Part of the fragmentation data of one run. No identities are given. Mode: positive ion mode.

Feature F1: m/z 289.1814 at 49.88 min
# m/e,I
106.124,21
107.048,12
121.122,6
130.900,12
163.009,9
165.185,6
173.007,5
179.160,11
183.037,5
205.211,8
207.196,7
213.127,8
219.117,8
225.118,7
228.216,11
229.130,17
231.287,8
233.169,7
243.305,18
244.128,24
245.211,6
246.268,6
247.120,6
253.151,17
256.082,6
261.253,11
271.197,100
272.111,25

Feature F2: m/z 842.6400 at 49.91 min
# m/e,I
184.051,11
309.337,2
322.198,3
482.565,3
544.425,2
572.511,8
574.341,3
585.502,2
599.648,2
627.570,4
655.625,13
656.764,15
657.693,100
658.522,5
659.472,3
673.564,3
701.519,4
723.857,3
744.659,4
757.697,6
782.671,10
783.474,15
784.616,5
792.550,5
806.645,3
810.612,5
824.661,25
825.732,8

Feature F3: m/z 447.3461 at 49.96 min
# m/e,I
85.094,17
99.048,14
141.003,75
148.931,5
289.034,100
307.133,32
429.362,1
431.014,2

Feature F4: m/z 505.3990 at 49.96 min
# m/e,I
184.120,10
201.219,4
221.161,5
265.299,8
270.773,4
283.248,5
284.200,4
291.098,4
341.282,5
343.127,7
375.321,5
385.427,4
417.085,9
419.483,4
424.294,6
431.360,8
441.910,12
445.387,12
446.221,11
447.227,11
460.185,100
461.174,9
463.442,5
464.294,5
469.556,5
487.455,65
488.336,19
497.035,5

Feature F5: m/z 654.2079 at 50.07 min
# m/e,I
171.198,19
184.054,16
199.192,25
217.186,11
237.057,42
263.121,11
267.266,11
295.305,16
311.329,19
327.360,12
341.331,62
355.228,27
367.324,27
369.283,27
533.508,11
549.401,21
573.589,23
577.313,17
591.024,51
591.659,100
594.488,14
596.486,13
597.718,15
608.572,31
609.473,57
635.612,32
636.536,35
637.532,41

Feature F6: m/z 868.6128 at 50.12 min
# m/e,I
258.033,18
287.083,4
324.202,8
361.140,7
497.170,4
564.227,24
584.168,14
585.963,5
611.613,29
614.449,4
625.621,4
627.637,17
683.546,100
725.707,22
727.572,4
728.650,13
745.562,4
767.704,12
770.483,9
781.529,12
805.443,8
809.615,20
810.787,7
823.469,7
836.726,9
849.935,12
850.644,26
851.681,8

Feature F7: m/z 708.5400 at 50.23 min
# m/e,I
125.000,4
184.073,100
185.077,26
186.078,12

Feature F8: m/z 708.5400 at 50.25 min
# m/e,I
184.044,100
185.012,32
186.037,14
663.504,3

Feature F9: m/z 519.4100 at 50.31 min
# m/e,I
95.086,79
109.101,94
151.114,52
184.073,91
184.838,42
263.233,53
280.265,82
281.266,58
331.800,46
400.936,48
415.147,47
415.474,61
418.222,65
460.237,52
474.282,100
500.489,85
501.409,51
501.483,91

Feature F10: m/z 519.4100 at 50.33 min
# m/e,I
151.076,2
184.022,2
233.249,2
247.208,2
264.250,2
281.175,7
297.102,2
321.195,2
325.355,2
377.890,2
407.365,2
415.093,6
420.345,4
456.380,2
457.398,3
459.350,6
460.378,8
461.307,8
473.496,3
474.304,24
475.359,4
477.413,2
483.539,2
500.468,7
501.397,45
502.487,100
503.369,8
510.612,4

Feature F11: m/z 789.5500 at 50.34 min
# m/e,I
183.986,9
185.032,1
206.957,31
207.781,1
279.227,2
491.403,1
503.441,2
533.354,1
549.358,6
583.553,32
584.669,2
603.537,8
604.564,100
605.919,1
647.683,3
648.547,31
649.573,3
691.592,1
729.611,3
730.628,2
731.615,3
770.987,1
771.677,3

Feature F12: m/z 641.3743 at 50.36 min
# m/e,I
194.949,100
223.233,5
283.299,6
284.190,4
285.347,4
312.295,5
339.215,5
355.254,94
496.590,5
542.556,5
543.460,6
544.291,5
550.673,4
560.412,4
564.240,7
577.597,16
578.508,20
580.946,4
581.727,9
582.466,13
583.422,9
595.417,5
596.459,20
605.532,6
609.523,7
622.649,13
623.524,54
624.567,22

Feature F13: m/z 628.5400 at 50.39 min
# m/e,I
161.186,1
185.123,1
203.072,3
204.134,2
213.164,2
215.179,1
237.016,14
238.112,6
239.004,5
269.220,6
270.157,6
311.146,2
313.015,2
339.242,1
341.277,100
342.274,98
343.126,4
344.216,1
345.279,2
395.336,1
396.270,2
547.505,2
565.409,4
568.434,2
579.173,1
593.570,2
610.589,12
611.482,6

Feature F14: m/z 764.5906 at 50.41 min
# m/e,I
91.054,1
93.070,2
95.085,2
109.101,1
119.086,1
121.102,1
125.000,2
135.117,1
184.073,100
185.077,13
207.053,6
337.275,3
338.277,3
339.289,4
340.292,3
624.504,14

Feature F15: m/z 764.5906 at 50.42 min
# m/e,I
183.997,10
185.061,1
580.656,1
623.597,7
624.551,100
625.759,1
706.566,2
707.583,17
720.593,3
747.664,3

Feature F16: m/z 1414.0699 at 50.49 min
# m/e,I
706.593,62
707.575,100
708.563,62
709.633,1
720.588,9
721.609,15
722.566,8
792.807,2
889.699,2
890.623,7
891.623,7
1355.155,6

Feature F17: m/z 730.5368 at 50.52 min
# m/e,I
184.027,100
185.004,3
496.391,1
546.587,3
547.501,5
669.504,2
670.486,25
671.474,51
672.390,1
712.606,3

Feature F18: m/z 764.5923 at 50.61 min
# m/e,I
184.027,11
526.541,1
579.553,4
623.583,100
624.268,3
706.598,57
707.658,1
719.629,2

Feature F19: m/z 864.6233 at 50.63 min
# m/e,I
184.009,5
237.081,6
355.285,4
540.639,15
563.084,7
589.549,4
594.446,4
604.561,6
628.656,4
636.392,5
678.704,5
679.695,100
680.615,4
681.569,7
706.695,6
728.586,59
729.473,4
777.543,8
783.845,7
801.526,19
802.293,4
804.706,12
805.728,13
806.694,60
828.645,5
832.835,4
846.613,55
847.559,10

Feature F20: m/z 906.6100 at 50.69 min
# m/e,I
341.014,31
355.144,50
429.033,100
430.149,8
478.479,17
562.268,8
577.352,8
601.533,12
603.600,9
650.349,13
651.416,12
656.904,13
680.523,8
706.637,7
721.528,16
722.659,13
728.547,71
783.728,11
807.631,16
808.777,8
830.751,8
846.477,34
847.519,39
848.551,11
861.575,13
874.527,20
888.646,87
889.792,30

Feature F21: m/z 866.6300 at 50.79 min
# m/e,I
183.988,13
395.308,4
581.377,4
582.357,5
593.545,4
625.744,9
627.542,4
659.887,7
681.581,100
683.594,13
724.592,5
728.579,7
743.678,4
744.466,5
769.630,5
779.630,10
780.548,5
785.724,7
791.495,4
795.641,5
803.510,9
806.723,15
807.602,24
808.576,34
821.056,5
828.613,11
834.347,4
848.615,39

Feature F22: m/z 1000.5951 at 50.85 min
# m/e,I
423.046,16
496.303,22
534.368,29
544.714,20
558.257,17
598.359,27
627.488,20
663.341,22
728.620,21
730.561,18
748.737,27
807.560,18
827.820,19
832.481,24
849.521,22
851.680,48
870.682,15
874.181,16
906.714,15
926.805,16
938.815,20
940.999,44
941.891,62
949.401,31
956.563,45
957.660,25
962.659,28
982.626,100

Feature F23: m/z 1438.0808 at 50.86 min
# m/e,I
706.548,89
707.194,4
720.588,15
732.572,100
733.501,2
746.600,15
791.753,1
817.723,1
856.603,1
889.628,6
915.640,5
1379.083,5

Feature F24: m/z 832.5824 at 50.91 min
# m/e,I
183.980,100
266.931,1
280.975,2
355.019,10
429.090,1
478.393,1
502.513,1
503.218,2
520.297,1
521.379,2
526.358,1
546.505,1
587.651,1
588.636,3
647.519,17
648.525,5
649.652,3
667.162,1
771.493,7
772.590,43
773.520,17
774.502,3
787.766,1
813.707,1
814.561,11
815.592,1

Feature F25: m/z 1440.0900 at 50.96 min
# m/e,I
706.608,60
707.594,93
708.566,46
720.619,9
721.639,13
722.630,8
732.588,58
733.601,100
734.606,67
746.623,8
747.622,15
748.609,8
792.801,1
818.802,1
889.675,3
890.707,6
891.728,6
915.672,3
916.681,7
917.726,5
1380.206,1
1381.091,12

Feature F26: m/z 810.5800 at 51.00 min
# m/e,I
184.026,100
185.034,32
186.009,25
187.022,5
262.033,2
552.384,1
611.680,2
625.696,3
669.669,3
723.640,2
728.558,14
729.268,1
751.728,4
792.559,3

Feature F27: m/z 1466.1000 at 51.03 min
# m/e,I
732.617,63
733.638,100
734.616,68
735.594,2
746.617,11
747.667,16
748.637,10
818.728,1
819.694,1
915.730,3
916.694,7
917.720,4
1406.333,1
1407.119,5

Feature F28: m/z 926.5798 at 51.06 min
# m/e,I
302.035,15
478.409,26
479.359,22
480.525,20
552.215,11
572.441,14
584.743,21
585.863,16
607.349,14
628.469,10
648.564,11
652.538,18
666.633,16
670.223,17
695.719,16
744.103,14
793.955,14
826.495,11
836.514,10
838.805,16
844.851,14
846.240,10
849.634,10
852.676,13
866.714,75
867.595,49
882.621,18
908.679,100

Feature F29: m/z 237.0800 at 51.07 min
# m/e,I
116.968,56
134.979,8
152.989,2
195.036,100
237.083,15

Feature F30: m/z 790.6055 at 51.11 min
# m/e,I
184.014,17
185.053,2
585.551,3
604.477,1
605.557,8
606.587,76
607.340,2
608.316,1
611.652,2
623.591,1
649.635,3
650.588,43
651.495,2
720.702,2
731.628,3
732.711,13
733.570,100
734.187,4
754.629,1
773.560,5
774.659,2

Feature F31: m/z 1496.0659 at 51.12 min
# m/e,I
478.440,7
721.706,6
732.580,84
733.692,43
734.897,5
746.698,10
747.731,13
748.648,8
749.723,6
762.718,6
763.748,7
764.556,55
765.670,100
778.448,10
779.614,7
790.678,7
791.611,15
805.750,5
857.746,5
915.717,8
947.736,8
1004.814,5
1130.739,19
1131.588,19
1226.039,5
1437.268,7
1438.417,11
1479.178,7

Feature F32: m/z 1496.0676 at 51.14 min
# m/e,I
702.764,3
706.672,11
730.877,3
732.653,99
733.917,6
736.886,4
746.700,23
747.740,8
748.643,16
762.827,9
763.724,17
764.689,100
778.078,8
778.785,12
790.637,16
804.792,4
947.726,3
973.837,3
1001.151,6
1002.156,6
1129.834,25
1130.628,8
1142.660,3
1143.521,3
1408.365,6
1436.010,4
1437.177,19
1478.315,5

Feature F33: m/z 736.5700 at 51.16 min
# m/e,I
104.107,1
124.999,2
184.073,100
185.077,35
186.077,33
187.081,8
188.083,1

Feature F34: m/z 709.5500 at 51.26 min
# m/e,I
125.000,3
184.073,100
185.077,34
186.078,30
187.081,4

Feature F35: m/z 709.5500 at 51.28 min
# m/e,I
183.993,100
184.984,48
185.980,40
186.967,7
585.543,2
611.570,1
650.440,1
651.354,1
664.515,5
691.517,4
692.500,2

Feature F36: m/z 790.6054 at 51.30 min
# m/e,I
183.988,11
526.391,2
605.556,49
606.626,2
649.479,21
730.609,1
732.550,100
733.665,3
772.544,3

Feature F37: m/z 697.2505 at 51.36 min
# m/e,I
146.913,1
184.055,5
185.236,2
336.334,4
392.263,1
513.375,2
550.717,4
551.609,5
556.474,2
557.663,1
567.385,3
571.550,8
572.620,25
573.536,100
574.423,3
599.624,4
600.670,2
607.581,2
620.524,2
622.371,2
633.624,2
636.913,1
638.488,3
667.970,1
675.654,2
678.641,5
679.451,10
680.623,2

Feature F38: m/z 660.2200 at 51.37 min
# m/e,I
163.060,8
165.057,4
181.070,1
183.068,1
184.073,1
237.079,86
238.080,49
239.076,100
240.077,20
241.072,13
283.048,1
301.059,2
311.096,4
312.097,3
313.095,8
314.097,2
315.091,2

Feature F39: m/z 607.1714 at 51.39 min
# m/e,I
95.086,6
96.089,2
97.101,3
109.101,4
111.117,2
121.101,1
123.117,3
135.117,1
149.045,20
163.060,100
167.055,3
181.071,27
184.073,8
207.033,2
221.084,8
225.043,20
237.079,57
239.094,3
241.038,5
281.051,23
297.046,3
299.062,27
311.098,22
341.017,4
355.070,4
359.028,6
385.116,3
415.036,2

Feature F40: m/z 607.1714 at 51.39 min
# m/e,I
132.930,10
149.036,1
162.968,86
181.022,2
184.004,3
206.969,4
222.975,3
237.014,100
237.759,3
265.244,3
266.194,2
267.198,1
268.260,1
281.037,6
311.062,90
355.052,4
385.056,92
385.716,4
429.169,4
503.112,3
588.506,1
589.550,3

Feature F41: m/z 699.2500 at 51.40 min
# m/e,I
183.988,12
221.022,12
311.264,15
312.170,15
338.350,13
362.265,44
363.265,17
369.119,19
388.275,84
389.278,96
430.114,22
448.275,13
455.482,13
478.145,10
489.986,12
514.581,10
558.537,22
594.155,10
601.625,11
622.376,15
639.223,14
640.396,17
641.756,13
654.650,15
680.874,23
681.715,100
682.529,17
690.711,12

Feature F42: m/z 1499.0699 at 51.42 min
# m/e,I
481.223,6
647.619,5
732.597,29
733.698,59
734.731,26
746.901,7
747.600,12
750.688,9
751.554,6
754.593,5
762.634,8
765.665,18
766.683,100
767.780,63
780.735,8
781.634,11
804.858,7
898.763,8
917.403,7
949.704,9
1004.821,6
1114.305,6
1132.694,23
1133.556,19
1270.826,7
1296.172,6
1440.237,16
1481.221,8

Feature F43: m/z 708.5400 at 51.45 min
# m/e,I
125.000,3
184.073,100
185.077,26
186.078,12

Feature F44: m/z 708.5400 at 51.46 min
# m/e,I
184.003,100
184.985,31
185.982,16
690.569,2

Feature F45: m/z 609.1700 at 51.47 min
# m/e,I
149.045,29
151.042,4
163.060,100
164.060,12
165.057,27
167.055,5
181.071,23
184.073,25
221.084,5
225.043,20
226.042,4
227.039,7
237.079,46
238.080,14
239.076,20
241.037,5
281.051,17
282.052,6
283.048,13
297.047,4
299.062,20
300.062,8
301.059,13
311.097,11
312.098,5
313.096,7
343.015,3
361.029,4

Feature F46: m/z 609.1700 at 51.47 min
# m/e,I
132.970,8
162.985,100
164.013,28
164.984,30
184.007,15
207.027,3
208.068,3
208.962,4
222.960,3
237.040,100
238.024,37
239.013,55
281.179,3
282.073,3
283.101,4
311.057,78
312.080,30
313.034,66
357.129,4
385.089,45
386.068,37
387.090,92
431.139,2
505.123,5
550.386,3
590.500,6
591.329,10
592.478,3

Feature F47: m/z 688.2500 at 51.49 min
# m/e,I
184.057,20
222.992,4
237.160,5
238.081,5
239.040,4
323.203,5
355.210,10
357.089,10
431.272,12
432.169,4
433.123,4
519.465,4
547.490,32
563.425,10
564.527,100
579.079,10
595.169,4
610.306,12
611.134,83
628.580,90
629.531,44
639.330,8
653.311,9
669.558,9
670.634,7
671.507,11
679.197,8
680.030,5

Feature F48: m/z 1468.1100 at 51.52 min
# m/e,I
98.984,1
125.000,4
184.073,100
185.077,22
186.078,10
198.088,2
734.558,2
735.560,1

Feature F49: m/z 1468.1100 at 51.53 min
# m/e,I
732.616,27
733.644,73
734.645,100
735.636,76
736.631,33
746.697,5
747.685,10
748.682,14
749.686,12
750.685,5
819.931,1
820.776,1
915.780,1
916.788,2
917.778,7
918.746,6
919.734,3
1409.058,8

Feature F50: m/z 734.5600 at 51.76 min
# m/e,I
184.025,100
185.034,27
186.014,25
477.167,2

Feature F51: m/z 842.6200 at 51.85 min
# m/e,I
184.004,6
655.647,13
656.773,16
657.614,100
658.605,2
659.466,2
700.846,1
701.633,3
745.743,2
782.488,4
783.602,14
784.621,71
785.379,1
804.618,1
823.984,4
824.732,10
825.687,3

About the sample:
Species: Mus musculus
MS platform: LTQ Orbitrap Velos
Preparation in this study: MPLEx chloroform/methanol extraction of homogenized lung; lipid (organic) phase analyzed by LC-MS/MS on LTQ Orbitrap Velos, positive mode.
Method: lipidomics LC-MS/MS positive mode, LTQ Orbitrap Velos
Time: 2 days
Material: lung
Data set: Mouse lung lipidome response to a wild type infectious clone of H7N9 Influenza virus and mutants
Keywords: omics, lipidomics, H7N9
